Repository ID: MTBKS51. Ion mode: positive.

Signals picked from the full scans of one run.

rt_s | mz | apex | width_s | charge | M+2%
1035 | 493.447 | 1.2e2 | 19 | - | -
1035 | 401.293 | 1.9e2 | 20 | 1 | -
1035 | 419.329 | 1.8e2 | 25 | - | -
1035 | 552.545 | 1.7e2 | 8 | - | -
1035 | 568.581 | 1.2e2 | 25 | - | -
1036 | 572.462 | 2.1e2 | 18 | - | -
1036 | 578.559 | 1.8e2 | 9 | - | -
1036 | 600.514 | 1.5e2 | 6 | - | -
1036 | 634.626 | 1.5e2 | 24 | - | -
1036 | 512.426 | 1.4e2 | 14 | - | -
1036 | 496.458 | 1.4e2 | 8 | - | -
1036 | 438.388 | 1.4e2 | 38 | - | -
1036 | 505.443 | 1.3e2 | 5 | - | -
1036 | 452.405 | 1.2e2 | 17 | - | -
1036 | 592.573 | 1.8e2 | 5 | - | -
1036 | 468.408 | 1.6e2 | 24 | - | -
1036 | 520.486 | 1.3e2 | 5 | - | -
1036 | 537.516 | 1.2e2 | 7 | - | -
1036 | 543.456 | 1.2e2 | 21 | - | -
1037 | 550.530 | 1.8e2 | 35 | - | -
1037 | 445.324 | 1.5e2 | 23 | - | -
1037 | 503.427 | 1.2e2 | 5 | - | -
1037 | 491.433 | 1.2e2 | 36 | - | -
1037 | 622.630 | 1.2e2 | 7 | - | -
1038 | 526.440 | 1.8e2 | 17 | - | -
1038 | 590.564 | 1.7e2 | 32 | - | -
1038 | 542.444 | 1.5e2 | 51 | - | -
1038 | 508.478 | 1.4e2 | 18 | - | -
1039 | 614.514 | 1.9e2 | 5 | - | -
1039 | 570.473 | 2.0e2 | 7 | - | -
1039 | 656.566 | 1.3e2 | 8 | - | -
1040 | 482.427 | 1.9e2 | 20 | - | -
1040 | 552.535 | 1.6e2 | 4 | - | -
1040 | 763.533 | 6.0e2 | 7 | - | -
1040 | 764.549 | 5.7e2 | 6 | - | -
1040 | 708.524 | 2.8e2 | 6 | 1 | -
1040 | 410.355 | 1.8e2 | 20 | 1 | -
1040 | 548.514 | 1.4e2 | 11 | - | -
1040 | 632.607 | 1.2e2 | 6 | - | -
1041 | 763.528 | 5.9e2 | 7 | - | -
1041 | 663.468 | 3.3e2 | 7 | 1 | -
1041 | 694.511 | 2.9e2 | 7 | 1 | -
1041 | 750.540 | 2.5e2 | 5 | - | -
1041 | 632.598 | 1.5e2 | 7 | - | -
1041 | 656.579 | 1.2e2 | 4 | - | -
1042 | 517.436 | 1.5e2 | 3 | - | -
1042 | 636.641 | 1.3e2 | 7 | - | -
1042 | 584.514 | 1.3e2 | 3 | - | -
1043 | 602.558 | 1.3e2 | 17 | - | -
1044 | 586.496 | 1.5e2 | 4 | - | -
1044 | 622.627 | 1.3e2 | 9 | - | -
1044 | 759.238 | 1.6e2 | 14 | - | -
1044 | 571.472 | 1.4e2 | 6 | - | -
1045 | 572.472 | 2.0e2 | 4 | - | -
1045 | 573.478 | 1.6e2 | 10 | - | -
1045 | 608.609 | 1.4e2 | 10 | - | -
1045 | 505.442 | 1.2e2 | 7 | - | -
1046 | 574.528 | 1.5e2 | 25 | - | -
1046 | 860.679 | 1.4e2 | 5 | 1 | 29
1046 | 628.546 | 1.2e2 | 3 | - | -
1046 | 560.511 | 1.2e2 | 35 | - | -
1046 | 512.418 | 1.2e2 | 5 | - | -
1047 | 816.653 | 1.9e2 | 5 | 1 | -
1047 | 604.569 | 1.7e2 | 5 | - | -
1047 | 556.458 | 1.4e2 | 4 | - | -
1047 | 760.232 | 1.4e2 | 11 | 1 | 40
1047 | 615.513 | 1.3e2 | 7 | - | -
1047 | 758.236 | 2.4e2 | 14 | - | -
1047 | 580.579 | 1.7e2 | 31 | - | -
1047 | 531.444 | 1.7e2 | 8 | - | -
1047 | 578.566 | 1.5e2 | 10 | - | -
1047 | 702.558 | 1.4e2 | 25 | - | -
1048 | 592.582 | 1.7e2 | 17 | - | -
1048 | 543.449 | 1.3e2 | 4 | - | -
1048 | 533.480 | 1.2e2 | 21 | - | -
1048 | 506.461 | 1.2e2 | 19 | - | -
1048 | 772.625 | 2.6e2 | 5 | 1 | -
1048 | 618.590 | 1.6e2 | 10 | - | -
1049 | 632.609 | 1.5e2 | 15 | - | -
1049 | 777.582 | 1.4e2 | 5 | - | -
1049 | 604.578 | 1.6e2 | 16 | - | -
1050 | 728.604 | 2.8e2 | 5 | 1 | -
1050 | 733.564 | 1.2e2 | 8 | - | -
1051 | 508.483 | 1.5e2 | 6 | - | -
1051 | 606.602 | 1.5e2 | 3 | - | -
1051 | 510.493 | 1.4e2 | 12 | - | -
1051 | 534.498 | 1.3e2 | 12 | - | -
1051 | 684.215 | 7.3e2 | 9 | 1 | 52
1051 | 684.577 | 3.1e2 | 5 | 1 | -
1051 | 698.232 | 2.6e2 | 9 | 1 | 55
1051 | 698.612 | 1.5e2 | 28 | - | -
1051 | 590.557 | 1.5e2 | 3 | - | -
1051 | 548.510 | 1.3e2 | 3 | - | -
1052 | 640.549 | 2.5e2 | 5 | 1 | -
1052 | 558.493 | 1.2e2 | 26 | - | -
1053 | 524.516 | 1.4e2 | 12 | - | -
1053 | 588.540 | 1.3e2 | 6 | - | -
1053 | 636.639 | 1.3e2 | 3 | - | -
1053 | 571.485 | 1.2e2 | 9 | - | -
1053 | 614.516 | 2.0e2 | 4 | - | -
1053 | 634.624 | 1.4e2 | 10 | - | -
1053 | 563.507 | 1.3e2 | 8 | - | -
1054 | 596.522 | 2.6e2 | 6 | 1 | -
1054 | 601.494 | 1.6e2 | 6 | - | -
1054 | 468.415 | 1.6e2 | 11 | - | -
1054 | 620.611 | 1.6e2 | 13 | - | -
1054 | 576.544 | 1.6e2 | 10 | - | -
1054 | 538.528 | 1.6e2 | 22 | - | -
1054 | 594.592 | 1.5e2 | 4 | - | -
1054 | 523.494 | 1.3e2 | 26 | - | -
1055 | 586.495 | 1.5e2 | 17 | - | -
1055 | 608.610 | 1.7e2 | 13 | - | -
1055 | 508.474 | 1.7e2 | 6 | - | -
1055 | 536.510 | 1.7e2 | 7 | - | -
1056 | 103.958 | 2.6e2 | 16 | - | -
1056 | 102.129 | 2.0e2 | 94 | - | -
1056 | 522.494 | 1.7e2 | 19 | - | -
1056 | 548.518 | 1.3e2 | 6 | - | -
1056 | 144.981 | 5.9e2 | 14 | - | -
1056 | 513.421 | 1.7e2 | 10 | 1 | -
1056 | 573.477 | 1.4e2 | 4 | - | -
1057 | 357.268 | 1.9e2 | 9 | 1 | -
1057 | 606.595 | 1.4e2 | 6 | - | -
1057 | 401.292 | 2.4e2 | 16 | 1 | -
1057 | 357.265 | 2.2e2 | 44 | 1 | -
1057 | 445.325 | 2.1e2 | 11 | - | -
1057 | 604.580 | 1.5e2 | 8 | - | -
1058 | 440.372 | 1.8e2 | 4 | - | -
1059 | 562.526 | 1.4e2 | 5 | - | -
1060 | 776.246 | 1.9e2 | 4 | 1 | 56
1060 | 522.499 | 1.4e2 | 4 | - | -
1060 | 487.382 | 1.3e2 | 10 | - | -
1060 | 791.264 | 1.3e2 | 4 | 1 | 43
1060 | 509.471 | 1.3e2 | 9 | - | -
1061 | 548.512 | 1.5e2 | 8 | - | -
1061 | 527.436 | 1.3e2 | 9 | - | -
1062 | 454.387 | 2.2e2 | 41 | - | -
1062 | 573.483 | 1.7e2 | 7 | - | -
1062 | 564.551 | 1.6e2 | 9 | - | -
1062 | 552.545 | 1.6e2 | 5 | - | -
1062 | 496.458 | 1.6e2 | 9 | - | -
1062 | 507.461 | 1.3e2 | 10 | - | -
1062 | 642.571 | 1.2e2 | 3 | - | -
1062 | 529.435 | 1.7e2 | 19 | - | -
1062 | 519.458 | 1.4e2 | 8 | - | -
1062 | 618.584 | 1.4e2 | 3 | - | -
1062 | 622.631 | 1.4e2 | 7 | - | -
1063 | 594.595 | 1.7e2 | 11 | - | -
1063 | 536.518 | 1.5e2 | 3 | - | -
1063 | 508.480 | 1.4e2 | 7 | - | -
1063 | 491.435 | 1.3e2 | 6 | - | -
1064 | 562.533 | 1.5e2 | 7 | - | -
1064 | 505.444 | 1.3e2 | 20 | - | -
1064 | 556.464 | 1.3e2 | 10 | - | -
1064 | 477.416 | 1.2e2 | 10 | - | -
1064 | 410.354 | 2.0e2 | 14 | - | -
1064 | 606.590 | 1.5e2 | 5 | - | -
1064 | 543.457 | 1.4e2 | 10 | - | -
1064 | 557.472 | 1.4e2 | 11 | - | -
1064 | 487.391 | 1.3e2 | 7 | - | -
1064 | 503.433 | 1.3e2 | 10 | - | -
1064 | 513.428 | 1.2e2 | 5 | - | -
1065 | 620.612 | 1.6e2 | 10 | - | -
1065 | 566.566 | 1.5e2 | 10 | - | -
1065 | 526.436 | 1.5e2 | 15 | - | -
1065 | 463.400 | 1.3e2 | 27 | - | -
1065 | 546.496 | 1.3e2 | 13 | - | -
1065 | 537.513 | 1.2e2 | 7 | - | -
1065 | 498.409 | 1.8e2 | 35 | - | -
1065 | 521.480 | 1.7e2 | 12 | - | -
1065 | 273.171 | 1.3e2 | 59 | - | -
1065 | 510.499 | 1.2e2 | 10 | - | -
1065 | 459.356 | 1.2e2 | 7 | - | -
1066 | 440.368 | 2.2e2 | 10 | - | -
1066 | 570.474 | 1.8e2 | 9 | - | -
1066 | 571.479 | 1.5e2 | 20 | - | -
1066 | 634.629 | 1.3e2 | 11 | - | -
1066 | 588.543 | 1.2e2 | 8 | - | -
1066 | 495.458 | 1.2e2 | 3 | - | -
1066 | 614.518 | 2.2e2 | 6 | - | -
1066 | 572.462 | 1.9e2 | 6 | - | -
1066 | 578.568 | 1.6e2 | 5 | - | -
1066 | 601.504 | 1.3e2 | 5 | - | -
1066 | 465.416 | 1.3e2 | 32 | - | -
1066 | 636.651 | 1.3e2 | 3 | - | -
1066 | 505.452 | 1.2e2 | 4 | - | -
1066 | 473.371 | 1.2e2 | 6 | - | -
1066 | 533.473 | 1.2e2 | 7 | - | -
1067 | 531.446 | 1.9e2 | 7 | - | -
1067 | 552.538 | 1.7e2 | 3 | 1 | -
1067 | 542.439 | 1.5e2 | 12 | - | -
1067 | 535.494 | 1.4e2 | 35 | - | -
1067 | 517.438 | 1.3e2 | 7 | - | -
1067 | 520.479 | 1.3e2 | 29 | - | -
1067 | 534.499 | 1.3e2 | 4 | - | -
1067 | 485.394 | 1.4e2 | 7 | - | -
1067 | 512.420 | 1.3e2 | 16 | - | -
1068 | 527.857 | 4.1e2 | 3 | - | -
1068 | 486.828 | 6.5e2 | 4 | 1 | 53
1068 | 484.836 | 1.2e2 | 4 | - | -
1069 | 336.878 | 8.1e2 | 2 | - | -
1069 | 293.854 | 7.7e2 | 2 | - | -
1069 | 338.875 | 7.6e2 | 2 | - | -
1069 | 100.511 | 6.5e2 | 2 | - | -
1069 | 334.881 | 5.9e2 | 2 | - | -
1069 | 494.820 | 3.7e2 | 2 | - | -
1069 | 287.862 | 3.0e2 | 3 | - | -
1069 | 451.804 | 1.8e2 | 3 | - | -
1069 | 450.803 | 1.7e2 | 2 | - | -
1069 | 111.019 | 8.0e2 | 3 | - | -
1069 | 190.982 | 6.7e2 | 2 | - | -
1069 | 102.510 | 6.4e2 | 2 | - | -
1069 | 340.878 | 4.7e2 | 2 | - | -
1069 | 192.982 | 4.5e2 | 2 | - | -
1069 | 103.509 | 4.2e2 | 2 | - | -
1069 | 112.019 | 4.0e2 | 3 | - | -
1069 | 123.959 | 3.9e2 | 2 | - | -
1069 | 104.509 | 3.2e2 | 2 | - | -
1069 | 171.988 | 3.0e2 | 2 | - | -
1069 | 139.992 | 2.9e2 | 3 | - | -
1069 | 194.981 | 2.9e2 | 2 | - | -
1069 | 141.000 | 1.7e2 | 2 | - | -
1069 | 339.885 | 1.5e2 | 3 | - | -
1070 | 139.926 | 7.4e2 | 3 | - | -
1070 | 151.952 | 6.7e2 | 3 | - | -
1070 | 141.924 | 6.7e2 | 3 | - | -
1070 | 180.955 | 3.7e2 | 4 | - | -
1070 | 223.993 | 2.6e2 | 4 | - | -
1070 | 143.924 | 2.4e2 | 3 | - | -
1070 | 146.985 | 2.2e2 | 4 | - | -
1071 | 186.961 | 4.0e2 | 12 | 1 | -
1071 | 131.933 | 3.9e2 | 4 | - | -
1071 | 144.986 | 2.8e2 | 3 | - | -
1072 | 241.890 | 1.4e2 | 5 | - | -
1072 | 158.007 | 1.4e2 | 12 | - | -
1072 | 277.867 | 1.2e2 | 8 | - | -
1073 | 110.020 | 4.2e2 | 15 | - | -
1073 | 149.956 | 3.6e2 | 11 | - | -
1074 | 182.985 | 5.8e2 | 13 | - | -
1074 | 153.955 | 1.6e2 | 9 | - | -
1074 | 111.979 | 2.0e2 | 14 | - | -
1075 | 128.954 | 2.5e2 | 20 | - | -
1075 | 295.888 | 2.0e2 | 10 | - | -
1075 | 275.894 | 1.2e2 | 3 | - | -
1075 | 158.962 | 6.8e2 | 19 | - | -
1076 | 154.991 | 4.6e2 | 17 | - | -
1076 | 303.888 | 1.5e2 | 10 | - | -
1076 | 297.887 | 1.4e2 | 8 | - | -
1076 | 159.972 | 1.6e2 | 20 | - | -
1077 | 258.888 | 3.5e2 | 17 | - | -
1077 | 130.969 | 3.5e2 | 21 | - | -
1078 | 141.956 | 9.2e2 | 38 | - | -
1078 | 408.793 | 1.2e2 | 16 | - | -
1078 | 299.899 | 1.4e2 | 8 | - | -
1081 | 287.891 | 4.1e2 | 12 | - | -
1081 | 246.866 | 2.9e2 | 16 | - | -
1081 | 139.968 | 1.5e2 | 15 | - | -
1081 | 363.796 | 1.5e2 | 16 | - | -
1081 | 142.966 | 1.4e2 | 21 | - | -
1082 | 113.961 | 8.2e2 | 30 | - | -
